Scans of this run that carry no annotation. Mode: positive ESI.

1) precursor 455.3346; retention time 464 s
455.3319|999 129.9878|642 140.1403|375 413.2836|357 333.0978|333 107.9719|315 176.0240|303 387.2980|297 234.1107|256 291.8143|256 274.0169|238 339.2796|238 208.2027|232 379.2326|226 413.3459|226 414.2609|220 78.9610|214 95.0854|214 107.0865|214 236.1983|202 299.1458|202 317.2713|196 149.1271|190 345.1558|190 411.1799|190 453.3246|190 274.2147|178 370.9913|178 184.9866|172 191.9455|172 290.1541|172 289.1819|161 369.3332|161 187.0196|149

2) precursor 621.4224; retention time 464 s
621.4149|999 340.3641|550 244.1435|367 116.0101|349 619.4116|349 544.2734|331 172.1089|325 454.1046|313 437.2315|296 136.9170|272 332.8399|272 618.7627|272 307.2133|266 311.2908|266 579.4776|266 216.9249|260 224.8819|254 497.2872|254 283.7753|248 385.1858|248 419.2014|248 348.1821|242 426.1247|242 543.2510|236 569.3223|236 243.1493|230 417.1908|230 306.0701|225 117.0198|219 469.3116|219 580.4650|219 148.1250|213 565.2976|213 577.5005|213 618.4070|213 244.8406|207

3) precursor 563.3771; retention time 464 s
563.3767|999 561.3958|396 184.8891|369 561.6550|299 226.9471|293 523.4135|282 560.7733|277 367.3965|255 331.2152|250 429.2652|244 520.4007|239 447.2892|233 459.2536|233 381.9972|228 225.1088|223 240.2285|223 264.9637|223 308.1140|223 466.3413|223 129.8335|217 235.9903|212 560.5252|206 175.0695|201 389.2628|201 380.4195|190 260.1617|185 521.2773|185 391.2838|179 309.3169|174 523.3805|168 519.3796|163

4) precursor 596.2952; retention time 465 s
596.2917|999 441.2211|131 497.2715|109 498.2739|82 115.0817|51 255.0795|49 299.1151|49 312.3207|49 593.3924|47 140.0155|46 386.1633|46 186.8919|44 235.0406|43 142.0601|42 312.2961|42 391.0283|41 541.1857|41 553.4594|41 593.5088|41 554.3635|40 572.3375|39 341.1117|38 381.9275|38 563.0195|38 581.3480|38 282.1417|37 531.3044|37 593.6624|37 331.8170|36 177.0952|36 277.9584|36 471.3104|36 478.3014|36 283.2661|35 496.8286|35

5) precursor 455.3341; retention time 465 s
455.3356|999 177.1721|158 359.0143|158 191.0670|153 208.0327|146 147.0009|130 390.0472|128 442.6546|125 184.8897|123 375.0354|123 237.1415|115 344.7938|115 355.0768|115 162.1323|112 190.0146|112 223.0889|112 305.8441|110 453.3588|110 163.1069|107 192.0074|107 439.4236|107 156.1047|105 413.2774|105 225.0791|102 392.0443|102 310.2560|100 452.4097|100 105.0695|97 161.1227|97 235.0314|97 388.0547|97 194.0054|92 206.0517|89 250.1983|87 256.0531|87 203.8663|84

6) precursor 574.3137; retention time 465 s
537.3220|999 203.1082|968 543.2720|816 445.1963|785 136.1148|560 245.1461|550 247.1007|550 347.2076|530 387.2083|510 348.1857|500 544.2877|489 299.0446|479 537.2665|469 252.8940|459 58.9975|449 105.0797|449 197.1171|449 534.8427|449 116.0209|438 329.0963|438 350.2664|438 147.1216|428 267.1009|428 459.3836|428 473.3564|428 123.1171|418 497.2901|418 137.1338|408 236.0669|408 286.8212|408 294.8004|408 325.9338|408 425.7376|408 531.3515|408 270.1662|398 424.2904|398

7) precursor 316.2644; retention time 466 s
316.2635|999 154.0163|658 260.0602|591 286.2206|449 300.2285|331 168.0806|326 156.0152|306 163.1130|280 107.0989|270 300.2727|270 291.1825|265 286.9257|260 117.0673|255 140.0132|255 197.0867|250 118.0707|245 121.0697|245 203.1678|245 81.1137|235 149.1144|235 175.0011|229 196.0762|229 237.1139|229 262.0505|229 296.2306|229 147.0829|224 203.9487|224 300.0861|224 105.0675|219 174.0861|219 176.1060|219 91.0517|214 133.0672|214 302.2335|214 108.0547|209 169.0392|209

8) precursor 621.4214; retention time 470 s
621.4130|999 374.2801|219 560.8159|219 235.0526|211 315.2114|211 358.2527|211 250.1855|207 284.8223|207 618.5705|207 259.1771|202 584.8946|202 123.1236|198 618.4016|190 618.4481|190 619.4133|190 119.0893|185 376.3197|185 185.0841|181 311.2966|181 340.3732|181 344.0770|181 511.2833|181 149.0081|177 338.1259|177 328.0138|169 312.1693|164 133.1129|160 617.8265|160 190.9569|156 400.1524|152 65.9641|148 199.0526|148 459.2937|148 580.3979|148 179.0286|143 185.8945|143

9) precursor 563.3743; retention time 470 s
563.3766|999 561.3831|360 213.0408|183 499.4092|173 193.1247|163 479.7822|153 385.0179|150 403.2398|150 455.1783|146 519.2754|140 557.4885|140 122.0989|137 519.3707|137 521.3965|137 560.3875|137 369.2071|133 216.0376|130 282.8875|127 285.8141|127 328.8723|123 329.3127|123 392.2293|123 190.0311|120 272.9177|120 324.9283|120 538.9376|120 177.1614|117 561.2825|117 249.0221|113 372.7376|113 442.1143|113 517.3950|113 542.4316|113 195.0629|107 512.2964|107 523.3744|107

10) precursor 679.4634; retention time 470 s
679.4568|999 677.4655|677 439.2048|371 137.1360|311 642.9205|300 359.1913|295 171.0896|289 495.2633|289 511.2428|289 166.1277|284 133.0846|273 110.1460|268 469.4411|251 617.6088|251 215.1288|246 361.1517|246 677.6416|246 343.0993|235 551.3337|229 674.5535|229 676.4839|229 677.6016|229 121.1044|224 643.9251|224 451.3140|218 676.6486|218 497.2899|213 643.4404|213 217.0393|202 357.1949|202 450.3125|202 495.2281|202 676.5658|202 498.3023|197 607.3951|197 399.1342|191

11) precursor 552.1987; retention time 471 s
276.9718|999 305.0033|649 289.9810|648 552.1949|524 178.0985|519 163.0767|341 246.9616|276 135.0814|251 277.9749|201 248.2019|190 274.9573|150 313.1799|132 290.9859|114 306.0122|104 179.1000|93 550.6329|89 314.1846|74 136.0836|72 466.0875|70 550.3101|70 176.1087|69 150.0665|64 122.0693|54 177.1175|52 248.9768|52 315.1707|50 116.0809|46 97.8731|42 275.9521|42 504.8548|41 163.1298|40 349.1274|40 292.9954|40 156.0102|38 191.1389|38 319.1815|38

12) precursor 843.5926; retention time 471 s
755.4948|999 756.5047|426 757.5064|401 843.5844|222 714.4318|154 786.5488|151 729.4489|149 686.3961|147 329.2153|142 381.3402|140 243.1357|135 535.2845|133 659.3667|131 679.4889|131 377.2818|126 728.5120|126 637.6075|121 135.1228|117 567.2491|115 771.4822|115 772.4830|115 813.5658|115 283.2894|112 594.4108|110 784.5391|110 813.6268|110 157.1009|108 173.1191|108 787.5188|108 259.1355|103 430.3134|103 532.3278|103 743.4935|103 751.5346|103 120.0186|101 731.1486|101

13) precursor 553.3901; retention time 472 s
313.1790|999 305.0013|785 551.4365|714 276.9625|650 474.3530|491 551.3085|491 314.1868|484 246.9612|444 265.1324|436 162.9393|428 108.0858|420 289.9826|420 378.1601|412 175.0117|404 310.1333|396 418.8718|396 117.9627|380 178.0959|380 203.1168|380 257.2169|380 177.1721|365 255.2289|357 207.0300|349 458.3093|349 223.0622|341 309.2297|341 550.6270|341 177.1218|333 184.8758|333 274.9566|325 315.1410|325 512.9772|325 263.1915|317 300.0555|317 367.2519|317 97.0989|309

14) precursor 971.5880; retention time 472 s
897.5070|999 898.5027|848 896.4982|813 915.5171|529 301.1771|511 895.4888|500 537.3987|465 859.4572|412 939.5643|401 899.5117|325 955.5900|325 618.3614|308 938.5868|296 696.3687|290 915.5647|290 184.8812|285 474.3963|285 733.4184|285 857.4580|285 164.0820|279 868.4869|279 971.5892|279 917.4962|273 167.9903|267 500.4064|267 752.3809|267 431.2018|261 549.2908|261 668.2932|261 730.4818|261 897.5735|261 388.2351|256 480.3800|256 645.5074|256 703.3983|256 720.4305|256

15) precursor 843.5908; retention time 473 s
755.4949|999 756.5014|597 292.2295|267 759.5222|262 291.1316|244 807.9752|240 692.3799|235 117.0953|230 447.2686|230 463.8394|230 219.1852|221 757.2420|212 814.5681|212 757.5033|199 840.9248|194 265.1518|190 521.3096|190 702.4557|185 316.1200|181 492.2610|181 800.5247|181 404.7643|176 772.4949|176 129.9970|172 367.0117|172 413.2573|172 478.3319|172 550.4716|172 125.0659|167 841.5714|167 402.1777|163 731.4234|163 203.0714|158 243.1527|158 537.3635|158 597.8807|158

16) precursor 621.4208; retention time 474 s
621.4152|999 311.2936|240 340.3475|216 352.8077|200 184.9001|193 618.4900|190 310.9926|183 152.1342|180 269.2967|170 576.3871|163 163.1171|160 226.9432|153 101.0629|150 147.0829|150 309.2892|150 618.3563|150 358.3659|146 408.3761|146 458.7056|143 611.3976|143 285.8176|140 595.4645|137 429.2944|133 487.2047|133 171.0584|130 312.2820|130 358.1964|130 362.2231|130 373.2260|127 490.4654|127 616.1213|123 427.2309|120 282.0815|117 473.8242|117 321.8112|113 545.3562|113

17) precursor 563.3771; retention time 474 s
563.3783|999 561.3997|468 426.7661|236 561.3417|232 291.1248|219 93.0682|214 254.1458|214 334.1669|214 167.9954|210 107.1257|205 310.2350|205 312.8626|205 523.3723|205 133.0854|196 274.1885|196 309.1996|192 184.8904|187 560.4005|187 430.2351|183 225.0672|178 255.1494|178 451.2339|178 558.1705|178 496.4738|174 302.3525|170 362.1701|170 390.8394|170 393.0815|170 347.2484|165 391.2290|165 495.3924|165 520.4874|165 481.2615|161 547.3660|161 309.3137|156 471.3148|156

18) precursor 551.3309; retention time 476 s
551.3286|999 115.9630|268 107.0886|203 240.9664|189 326.9767|179 109.1062|175 122.1055|175 403.1801|175 462.2846|168 525.3480|155 220.1349|151 251.9738|151 305.9937|151 216.9602|148 393.2945|148 178.1031|144 289.9713|144 362.3177|144 414.2733|144 446.7299|144 460.0663|144 229.9302|141 256.9647|141 276.9671|141 389.2631|141 454.2915|141 221.1401|137 524.9649|137 150.0693|134 313.1795|134 495.2993|134 257.1370|130 167.1040|127 307.0984|127 464.2422|127

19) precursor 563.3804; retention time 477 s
563.3763|999 561.4027|539 394.3016|386 203.1819|312 393.2930|312 333.1561|307 525.8404|290 144.0788|284 209.1084|284 531.4465|284 561.3856|284 107.0474|278 247.1569|272 495.3085|267 149.0275|261 171.0965|261 211.1655|261 254.9141|261 177.1535|255 260.9007|255 198.0934|250 203.1082|250 230.0992|250 162.1982|244 185.8973|244 283.0148|244 356.1538|244 430.2061|244 187.1123|238 393.1879|238 560.4955|238 168.1296|233 265.9690|233 191.1082|227 312.2538|216 487.3231|216

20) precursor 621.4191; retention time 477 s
621.4193|999 393.2979|212 619.4150|210 174.0939|139 147.0564|127 230.1958|127 122.0945|124 164.0233|122 150.1279|115 249.1510|115 368.8745|115 415.2136|110 618.8363|110 309.1211|107 341.3605|107 618.9056|107 215.0997|105 225.0402|102 310.8661|102 284.8023|100 301.1562|100 332.2775|100 337.1970|100 572.7136|100 426.8359|97 618.4368|97 436.2044|95 169.1401|93 245.1616|93 587.8636|93 618.5492|90 404.2998|88 413.2652|85 250.1824|83 361.1972|83 431.1809|83

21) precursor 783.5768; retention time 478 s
393.2969|999 413.2651|543 394.3007|254 414.2693|185 301.1411|91 395.3036|65 281.1747|37 415.2708|31 189.0187|30

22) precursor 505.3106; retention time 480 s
281.0561|999 393.1798|848 503.3359|656 338.1260|564 503.2918|418 337.1218|395 249.0219|372 121.8306|348 121.0600|331 129.9945|331 471.3443|320 109.0894|314 201.1470|314 281.0811|308 213.1569|302 187.0203|296 243.0840|290 400.4228|290 121.0936|285 189.0337|285 222.1888|285 232.8515|285 131.0860|267 503.3885|267 277.7423|261 91.0553|256 177.9913|256 394.1913|256 105.0714|250 245.0460|250 252.2263|250 326.8359|244 149.0977|238 230.0658|238 241.1330|238 244.0860|238

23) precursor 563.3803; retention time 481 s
563.3736|999 561.3966|495 109.0758|334 345.2555|256 499.1732|252 484.3002|227 561.6312|223 238.1629|202 108.0808|194 225.8559|186 310.0593|186 381.9620|186 109.1019|182 441.3193|182 561.3204|182 179.1084|178 481.2709|173 252.8905|169 343.1655|169 528.7881|169 560.3867|169 542.3942|165 287.2255|161 225.7542|157 386.2293|157 331.3383|153 538.3182|153 526.5433|149 329.1862|145 133.1105|140 477.2877|140 516.3101|140 134.1112|136 482.2656|136 545.1093|136 414.2526|132

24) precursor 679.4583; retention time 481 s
679.4568|999 222.1319|430 483.2889|430 223.1369|324 677.4395|314 190.1051|268 220.1731|259 551.3328|254 158.9748|250 383.1365|245 221.1055|236 222.1710|231 440.2078|231 160.9660|227 114.0930|222 217.1095|222 219.1436|222 224.1452|217 675.3752|217 205.1171|208 220.1932|208 224.0588|208 224.1154|208 225.1445|208 225.1968|208 413.2982|208 481.2598|208 225.0878|204 403.8113|204 329.2476|199 608.3913|199 665.3987|199 183.0587|194 356.3413|194 221.1428|190 676.3842|190

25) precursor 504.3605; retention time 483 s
235.0507|999 291.1126|928 347.1747|746 443.2654|435 483.3101|431 292.1133|382 502.3881|302 502.3526|271 102.1180|258 420.2207|258 348.1737|253 292.1476|240 236.0455|231 342.2666|231 124.1083|222 358.0304|222 149.0931|218 393.4047|218 207.1415|209 278.0610|209 293.1215|204 501.6800|204 155.0222|200 404.2412|200 460.1613|200 462.1815|195 466.3210|195 501.3803|195 200.1491|191 444.1336|191 349.1811|186 83.8757|182 501.2076|178 252.8716|173 240.1729|169 389.0861|169

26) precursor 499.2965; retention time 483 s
291.1117|999 347.1762|827 235.0522|493 236.0564|271 159.0175|179 115.0389|150 95.0466|140 348.1732|130 375.1931|130 90.9775|120 375.1623|117 207.9357|115 264.1284|115 483.3066|115 105.0715|112 250.1917|112 333.4102|112 132.0975|107 295.2822|107 115.0602|105 147.1118|105 184.7836|105 425.3279|105 478.2664|100 162.9188|97 216.0785|97 230.1172|97 481.3088|97 274.9270|95 309.9543|95 271.2401|92 482.2858|92 141.0157|87 236.7798|87 262.0688|87 370.2862|87

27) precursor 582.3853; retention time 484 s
122.0970|999 124.0875|425 123.0954|293 107.0715|219 219.1755|129 481.2757|104 347.1785|81 235.0476|72 125.0914|70 580.5659|66 305.1843|65 98.9769|52 137.1431|50 106.0698|48 582.3901|48 121.1136|47 249.0630|46 399.2214|45 316.1132|44 499.3026|44 108.0774|41 90.9472|40 283.2660|40 356.2928|40 479.4641|40 184.8851|39 237.1278|39 337.0910|39 579.3685|38

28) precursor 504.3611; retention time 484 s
377.1861|999 291.1188|763 236.0593|650 483.3236|650 321.1264|593 347.1721|479 262.8557|455 463.3378|455 253.0965|430 502.3804|430 155.0669|422 185.0327|422 254.8728|422 502.2153|398 281.0995|390 374.1955|382 403.9437|374 261.0683|366 235.0561|357 404.2437|357 461.2901|349 319.1566|341 501.3594|341 223.0859|333 293.1180|333 301.0768|333 317.1359|333 318.9753|333 194.0829|325 375.3282|325 462.2973|325 501.4026|325 94.0674|317 292.1307|317 346.1402|317 360.1501|317

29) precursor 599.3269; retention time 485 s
599.3207|999 597.3922|68 411.1642|46 137.1059|43 146.0686|40 357.2367|39 402.3456|38 109.1000|37 481.9387|35 597.3312|35 256.9042|34 527.3575|34 283.2662|33 307.1265|33 555.3811|33 589.6509|33 596.6041|33 312.3247|32 400.4913|32 539.3032|32 89.8856|31 171.0611|31 284.8159|31 161.1026|30 226.9553|30 330.2709|30 418.0089|30 297.2044|30 419.9480|30 311.2947|29 322.1435|29 341.3655|29 351.1947|29 396.1101|28 466.0798|28 562.9206|28

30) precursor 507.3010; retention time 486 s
505.3351|999 321.1235|262 505.4211|249 422.8284|226 189.1079|213 304.2313|204 301.1668|200 360.8042|200 262.8107|195 287.1720|195 176.1484|191 265.0580|191 283.1021|191 168.0007|186 278.8784|182 377.1928|182 251.1059|178 313.2325|178 243.1279|173 315.2471|173 405.2171|169 443.2622|169 463.2910|169 215.0502|164 284.9839|164 378.1757|164 394.3414|164 431.3920|164 389.2084|160 184.8812|155 464.3069|146 505.3875|146 468.3685|142 486.4145|142 282.8176|138 409.9625|138

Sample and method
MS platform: maXis
Preparation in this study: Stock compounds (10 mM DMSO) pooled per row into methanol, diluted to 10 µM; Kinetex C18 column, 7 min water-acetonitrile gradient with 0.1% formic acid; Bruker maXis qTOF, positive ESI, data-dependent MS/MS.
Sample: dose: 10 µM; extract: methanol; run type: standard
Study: NIH Pharmacologically Active Library
